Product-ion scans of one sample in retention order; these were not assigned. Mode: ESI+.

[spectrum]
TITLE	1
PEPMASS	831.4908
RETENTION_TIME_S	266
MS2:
831.493;100
828.538;1
432.181;2
431.177;7
425.164;2
409.193;1

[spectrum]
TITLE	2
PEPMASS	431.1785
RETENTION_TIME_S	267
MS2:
431.178;100
425.163;1
288.067;1
287.063;14
185.115;4
142.948;1
124.938;14

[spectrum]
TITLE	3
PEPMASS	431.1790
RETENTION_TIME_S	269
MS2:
431.178;100
288.068;1
287.064;12
185.115;5
124.938;16

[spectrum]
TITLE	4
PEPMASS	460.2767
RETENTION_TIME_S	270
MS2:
431.179;11
373.216;11
199.094;10
187.111;11
178.116;19
177.111;32
165.098;11
144.076;34
133.085;90
131.109;54
117.092;15
103.077;25
89.060;82
73.067;100

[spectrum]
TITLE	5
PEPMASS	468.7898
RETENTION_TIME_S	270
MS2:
425.158;66
403.202;28
277.096;36
233.069;78
177.112;71
165.103;23
133.087;100
89.061;64

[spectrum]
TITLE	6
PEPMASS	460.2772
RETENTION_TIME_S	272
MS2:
293.111;64
269.142;60
73.067;100

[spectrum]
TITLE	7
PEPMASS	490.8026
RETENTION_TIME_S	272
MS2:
468.257;34
431.182;66
425.158;54
265.085;100
240.117;35
177.112;55
165.103;76
144.079;54
133.086;99
89.060;55
73.065;38

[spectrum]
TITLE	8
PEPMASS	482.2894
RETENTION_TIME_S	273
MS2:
479.334;22
183.139;28
177.112;52
165.102;27
139.111;25
133.086;100
131.105;34
89.060;97
73.066;88

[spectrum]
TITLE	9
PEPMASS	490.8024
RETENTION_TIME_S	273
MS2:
489.253;18
488.217;20
431.180;19
265.082;28
146.094;30
133.087;75
131.105;17
102.068;62
89.061;100
73.067;75

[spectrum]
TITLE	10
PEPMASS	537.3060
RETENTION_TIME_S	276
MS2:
537.306;100
535.296;1
534.793;1
534.302;3
177.115;1
140.070;1
133.088;1
131.106;1
124.080;1
89.060;1
73.063;1
73.033;1

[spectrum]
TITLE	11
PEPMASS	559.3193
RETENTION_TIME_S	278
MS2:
559.319;100
557.310;1
557.232;1
556.314;2
534.299;1
166.093;1
133.087;1
90.063;1
89.063;1
73.066;1

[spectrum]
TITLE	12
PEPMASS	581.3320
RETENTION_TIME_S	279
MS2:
581.332;100
579.332;3
578.338;1
558.016;2
497.144;1
143.088;1

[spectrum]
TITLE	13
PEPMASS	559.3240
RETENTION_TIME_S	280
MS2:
559.320;100
539.200;5
155.100;6
133.086;17
124.081;11
73.066;6

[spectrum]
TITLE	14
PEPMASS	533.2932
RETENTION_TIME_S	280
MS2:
533.293;100
531.265;8
210.148;5

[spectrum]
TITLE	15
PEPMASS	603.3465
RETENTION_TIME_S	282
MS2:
603.345;100
133.088;3

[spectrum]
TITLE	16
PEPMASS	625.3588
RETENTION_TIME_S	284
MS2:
623.032;27
622.029;100
558.016;4
540.006;12
477.991;5

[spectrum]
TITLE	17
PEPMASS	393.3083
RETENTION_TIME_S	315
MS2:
393.311;87
376.303;16
375.302;71
357.289;8
267.250;24
266.248;100
249.221;12
231.209;11
161.132;6
149.133;6
119.085;4
95.085;5
81.071;5

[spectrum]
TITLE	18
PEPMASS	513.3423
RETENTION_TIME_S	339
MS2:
513.339;100
511.319;11
511.136;7
287.064;10
173.095;5

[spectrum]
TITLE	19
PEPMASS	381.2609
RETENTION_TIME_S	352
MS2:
381.261;100
173.079;12
171.062;34
133.100;3

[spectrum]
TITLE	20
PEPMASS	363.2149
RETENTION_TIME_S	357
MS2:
363.213;100
314.308;12
271.281;5
270.280;21
162.112;4
132.100;5

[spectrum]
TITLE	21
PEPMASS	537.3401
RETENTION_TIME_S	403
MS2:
537.339;100
343.226;12
194.932;3

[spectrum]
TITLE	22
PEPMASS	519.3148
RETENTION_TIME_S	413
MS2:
519.314;100
517.369;3
453.272;2
275.157;3
257.142;2
245.151;3
228.201;2
227.201;15

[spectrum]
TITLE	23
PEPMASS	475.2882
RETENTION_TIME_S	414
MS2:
475.288;100
473.342;5
343.222;2
228.203;3
227.200;19

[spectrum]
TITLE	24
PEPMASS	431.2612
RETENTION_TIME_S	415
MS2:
431.262;100
429.317;11
428.252;3
228.203;10
227.202;41
226.950;3
158.963;5

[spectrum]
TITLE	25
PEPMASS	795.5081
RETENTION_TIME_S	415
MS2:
795.508;100

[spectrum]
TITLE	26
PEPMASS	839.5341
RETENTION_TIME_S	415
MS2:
839.534;100
708.457;1
707.453;2
227.198;1

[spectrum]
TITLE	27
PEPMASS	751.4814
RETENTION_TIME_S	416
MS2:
751.481;100
619.405;1

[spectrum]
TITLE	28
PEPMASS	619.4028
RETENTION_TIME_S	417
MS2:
619.403;100
540.006;1

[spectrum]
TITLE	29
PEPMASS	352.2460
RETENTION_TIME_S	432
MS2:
210.109;19
195.117;8
194.115;100
192.100;5
165.113;7
150.088;19
136.072;9
122.057;6
108.043;7
95.032;5
94.026;10
81.020;38

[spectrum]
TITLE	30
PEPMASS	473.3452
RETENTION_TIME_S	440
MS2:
473.345;100
471.233;12

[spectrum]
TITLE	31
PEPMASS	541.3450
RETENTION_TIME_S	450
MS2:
541.345;100
200.952;6

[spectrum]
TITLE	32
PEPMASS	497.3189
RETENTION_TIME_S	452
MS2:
497.319;100
333.190;1
226.948;1
158.963;1

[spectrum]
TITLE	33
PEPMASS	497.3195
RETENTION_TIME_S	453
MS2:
497.318;100
302.245;3
158.966;6
128.955;3
90.979;4

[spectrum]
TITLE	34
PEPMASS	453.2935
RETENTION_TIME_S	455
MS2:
453.293;100
451.289;1
450.784;1
375.203;1
333.190;1
151.089;1
103.077;1

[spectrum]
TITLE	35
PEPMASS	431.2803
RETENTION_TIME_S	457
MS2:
431.278;100
333.186;2
158.962;5
147.102;1
90.975;2
89.059;1

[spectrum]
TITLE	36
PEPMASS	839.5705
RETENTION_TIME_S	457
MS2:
839.570;100
362.925;1
226.951;1

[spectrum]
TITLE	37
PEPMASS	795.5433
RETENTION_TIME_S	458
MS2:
795.544;100

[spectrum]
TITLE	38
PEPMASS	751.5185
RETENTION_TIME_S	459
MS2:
751.518;100

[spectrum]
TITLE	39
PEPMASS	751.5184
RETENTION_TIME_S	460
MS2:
751.519;100

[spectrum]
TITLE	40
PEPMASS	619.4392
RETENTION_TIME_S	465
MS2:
619.440;100
558.018;1
540.006;4
477.990;2
475.995;1
455.987;1
415.971;1
413.979;1
393.971;1

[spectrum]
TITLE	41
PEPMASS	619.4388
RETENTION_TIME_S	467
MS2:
619.440;100
558.017;15
541.017;4
540.006;56
477.990;21
475.995;12
457.985;4
455.988;12
415.972;6
413.977;8
393.972;11
351.960;4
331.954;6
289.943;3

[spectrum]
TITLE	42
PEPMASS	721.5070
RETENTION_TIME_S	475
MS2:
721.505;100
442.387;6
441.890;8
441.238;2
438.196;3
437.199;6
306.266;2
305.265;8
304.260;38
302.256;4
301.755;15
301.252;33
158.964;17
90.977;5

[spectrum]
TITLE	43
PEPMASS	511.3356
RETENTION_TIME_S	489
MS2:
511.334;100
349.021;1
287.056;1
283.262;1
256.262;1

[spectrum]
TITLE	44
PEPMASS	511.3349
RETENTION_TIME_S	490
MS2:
511.334;100
287.071;3

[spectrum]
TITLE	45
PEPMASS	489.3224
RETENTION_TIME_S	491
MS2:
489.322;100
487.358;1
354.080;1
265.080;1
226.947;2
200.952;1
151.084;1
90.979;2

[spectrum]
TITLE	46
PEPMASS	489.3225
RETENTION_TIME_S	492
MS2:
489.322;100
265.078;2
226.953;3
216.920;2
158.963;4
90.977;5

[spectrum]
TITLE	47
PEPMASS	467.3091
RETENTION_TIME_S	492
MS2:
467.309;100
465.292;2
103.077;1

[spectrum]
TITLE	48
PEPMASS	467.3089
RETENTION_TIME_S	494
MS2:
467.310;100
465.231;2

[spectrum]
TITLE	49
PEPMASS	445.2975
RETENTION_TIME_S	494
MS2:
445.295;100
128.954;3
90.978;2

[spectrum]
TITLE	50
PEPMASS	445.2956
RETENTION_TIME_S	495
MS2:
445.294;100
128.953;4

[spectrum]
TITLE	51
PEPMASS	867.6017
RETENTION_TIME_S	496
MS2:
867.602;100
336.928;1
226.951;5
218.920;1
216.920;2
200.955;1
158.964;3
135.004;1

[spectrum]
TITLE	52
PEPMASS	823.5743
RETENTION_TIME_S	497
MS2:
823.576;100

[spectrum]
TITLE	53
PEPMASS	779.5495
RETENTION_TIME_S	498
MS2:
779.549;100

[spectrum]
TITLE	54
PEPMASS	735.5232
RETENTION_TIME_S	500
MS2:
735.523;100

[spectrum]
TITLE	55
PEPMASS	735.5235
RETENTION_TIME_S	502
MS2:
735.524;100
336.926;1
226.952;2
216.923;1
200.953;5
158.965;1

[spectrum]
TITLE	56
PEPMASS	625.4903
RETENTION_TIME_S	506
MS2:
623.031;27
622.029;100
558.018;5
540.005;15
477.989;5

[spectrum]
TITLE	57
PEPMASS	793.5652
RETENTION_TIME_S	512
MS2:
793.566;100
437.191;1
336.927;1
226.951;1
216.921;1
200.955;1
158.964;1

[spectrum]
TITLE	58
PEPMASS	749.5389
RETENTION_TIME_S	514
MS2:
749.539;100
437.193;1
352.895;2
342.868;1
226.950;3
216.923;2
200.957;2
158.964;2

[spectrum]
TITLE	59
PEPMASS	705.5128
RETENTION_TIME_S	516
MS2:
705.512;100
702.484;1
651.406;2
336.923;1
232.911;1
226.951;12
200.955;2
158.963;3
90.976;3

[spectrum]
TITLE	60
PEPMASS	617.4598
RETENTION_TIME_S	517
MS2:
617.459;100
558.016;2
540.007;7
477.989;2
475.993;2
457.979;1
455.988;2
415.973;1
413.976;1
393.972;2
331.952;1
216.922;1

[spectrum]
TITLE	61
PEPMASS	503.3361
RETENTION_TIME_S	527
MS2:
503.337;100
501.380;4
501.305;3
320.860;3
252.872;8
184.888;7

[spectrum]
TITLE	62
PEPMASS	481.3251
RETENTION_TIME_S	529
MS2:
481.323;100
216.921;4
184.895;4

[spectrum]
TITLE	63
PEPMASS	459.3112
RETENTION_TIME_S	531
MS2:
459.310;100
252.876;9
184.890;23

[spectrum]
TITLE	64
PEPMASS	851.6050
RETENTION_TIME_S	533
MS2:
851.608;100
849.565;1
446.907;1
446.808;1
378.920;2
336.927;1
310.927;1
226.948;1
174.956;1
158.963;1
90.978;1

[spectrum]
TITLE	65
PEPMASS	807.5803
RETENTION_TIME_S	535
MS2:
807.581;100
336.931;1
226.951;1
200.952;1
158.962;1

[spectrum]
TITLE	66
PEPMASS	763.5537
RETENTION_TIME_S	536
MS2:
763.554;100
226.951;2
158.964;1

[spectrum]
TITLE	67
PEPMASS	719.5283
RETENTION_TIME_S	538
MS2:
719.528;100

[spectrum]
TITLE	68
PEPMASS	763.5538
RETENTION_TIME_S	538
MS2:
763.555;100
488.898;3
352.898;5
226.952;22
218.919;3
216.924;16
200.954;4
174.950;3
158.965;8

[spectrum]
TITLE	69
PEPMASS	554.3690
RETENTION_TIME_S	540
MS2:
554.372;100
552.624;6
551.638;18
226.953;11
218.921;5
216.922;20
158.963;17
90.976;6
80.949;6

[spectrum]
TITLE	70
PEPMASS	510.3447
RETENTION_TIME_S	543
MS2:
510.344;17
311.295;5
284.266;17
283.263;82
274.272;10
257.269;9
256.265;100
230.250;4

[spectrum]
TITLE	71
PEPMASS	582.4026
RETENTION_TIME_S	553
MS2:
582.402;100
580.578;2
579.348;3
378.817;2
327.232;3
320.868;4
310.834;3
252.877;6
242.851;5
226.949;6
200.953;3
184.890;6
174.953;3

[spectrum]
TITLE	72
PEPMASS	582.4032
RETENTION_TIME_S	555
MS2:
582.403;100
378.819;4
320.865;7
312.833;3
310.833;3
253.874;4
252.875;6
242.849;3
200.951;4
184.888;8
158.966;5
90.977;4

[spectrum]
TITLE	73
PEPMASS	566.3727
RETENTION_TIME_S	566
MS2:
566.372;100
563.370;2
310.315;2
294.865;2
284.291;1
282.280;3
252.882;1
227.954;1
226.953;24
226.872;3
184.889;4
158.965;20
90.978;6

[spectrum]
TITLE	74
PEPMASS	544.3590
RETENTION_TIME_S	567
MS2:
544.357;100
362.850;3
320.865;3
294.864;5
256.261;2
252.877;7
226.947;2
226.877;7
216.925;7
200.953;12
184.888;6
158.965;2

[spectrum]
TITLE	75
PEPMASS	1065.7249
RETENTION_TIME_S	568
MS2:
1065.728;100
796.766;3
660.804;4
592.813;3
556.883;3
524.820;3
456.842;4
420.878;4
362.931;3
226.953;22
216.923;3
200.951;5
158.964;8
90.978;4

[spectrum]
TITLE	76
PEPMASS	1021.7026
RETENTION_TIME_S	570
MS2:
1021.703;100
582.878;1
540.871;1
514.889;1
478.859;1
378.915;1
362.927;1
336.927;1
226.952;6
216.926;1
200.953;2
158.965;4
90.977;1

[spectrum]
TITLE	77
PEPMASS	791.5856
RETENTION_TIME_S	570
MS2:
791.586;100
420.886;1
388.862;1
352.899;2
336.935;1
320.861;1
243.942;1
226.952;8
216.923;2
200.952;4
158.964;3
90.977;2

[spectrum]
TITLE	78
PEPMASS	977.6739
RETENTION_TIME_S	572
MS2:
977.674;100
572.844;1
504.863;1
436.880;1
430.913;2
378.913;1
368.886;1
362.931;1
336.926;1
226.952;10
216.924;1
200.954;2
158.965;3
90.978;1

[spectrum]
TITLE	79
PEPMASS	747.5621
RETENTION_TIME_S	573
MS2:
747.560;100
404.914;7
352.901;3
342.874;2
337.932;2
336.928;12
336.850;2
226.952;14
218.916;3
216.922;13
201.957;2
200.953;41
158.964;5
90.978;3

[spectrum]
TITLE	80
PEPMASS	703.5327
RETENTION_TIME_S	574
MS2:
703.534;100
701.499;2
362.926;4
362.854;2
294.942;2
294.862;3
227.955;3
226.951;35
226.879;2
216.922;2
200.951;6
158.964;11
90.976;6

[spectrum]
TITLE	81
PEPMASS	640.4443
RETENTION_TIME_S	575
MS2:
640.443;100
638.606;2
638.420;2
368.882;2
336.924;2
312.296;3
311.293;2
310.931;3
310.837;2
283.270;7
226.950;4
200.952;10
184.890;3
158.965;4

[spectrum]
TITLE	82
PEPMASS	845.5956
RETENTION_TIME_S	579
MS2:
845.597;100
226.952;1
200.954;1

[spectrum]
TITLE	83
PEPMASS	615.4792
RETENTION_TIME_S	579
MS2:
615.477;100
613.452;6
613.343;5
395.963;4
284.816;4
280.900;4
226.952;14
218.927;6
216.925;12
158.964;9
90.976;5

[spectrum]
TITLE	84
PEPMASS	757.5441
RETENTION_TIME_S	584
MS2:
757.544;100
226.951;1

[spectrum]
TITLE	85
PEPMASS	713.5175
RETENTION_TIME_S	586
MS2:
713.518;100

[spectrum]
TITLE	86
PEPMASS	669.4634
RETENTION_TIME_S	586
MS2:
669.464;100
667.423;4
394.886;5
336.928;4
328.895;4
326.899;5
311.302;5
252.875;3
226.950;33
216.924;3
200.952;39
190.921;4
158.964;19
90.978;7

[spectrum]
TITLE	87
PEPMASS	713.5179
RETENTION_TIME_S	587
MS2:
713.518;100

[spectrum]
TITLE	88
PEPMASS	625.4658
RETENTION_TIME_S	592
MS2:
625.466;100
623.033;9
622.029;36
540.005;4
226.951;2

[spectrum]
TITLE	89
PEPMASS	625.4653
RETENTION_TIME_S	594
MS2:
625.465;100
623.032;18
622.029;77
558.020;4
540.004;11
477.993;4
226.951;4

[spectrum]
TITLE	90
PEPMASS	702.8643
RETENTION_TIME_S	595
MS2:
700.493;7
699.987;14
699.491;26
698.987;10
430.913;6
362.925;17
294.938;6
294.863;4
227.956;6
226.951;100
200.950;6
158.964;26
90.977;6

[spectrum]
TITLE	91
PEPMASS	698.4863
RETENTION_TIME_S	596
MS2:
698.487;100
362.928;8
362.851;4
294.939;3
226.951;57
226.875;2
218.919;4
216.928;4
200.950;9
158.965;24
90.977;8

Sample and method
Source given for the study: Marine Sediment
Acquired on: impact
Study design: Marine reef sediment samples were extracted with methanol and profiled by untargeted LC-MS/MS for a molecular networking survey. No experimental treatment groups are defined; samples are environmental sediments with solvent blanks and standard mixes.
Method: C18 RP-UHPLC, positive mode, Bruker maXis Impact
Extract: 50% methanol
Material: marine reef sediment
Data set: SEED Sediment Samples Dec 2018
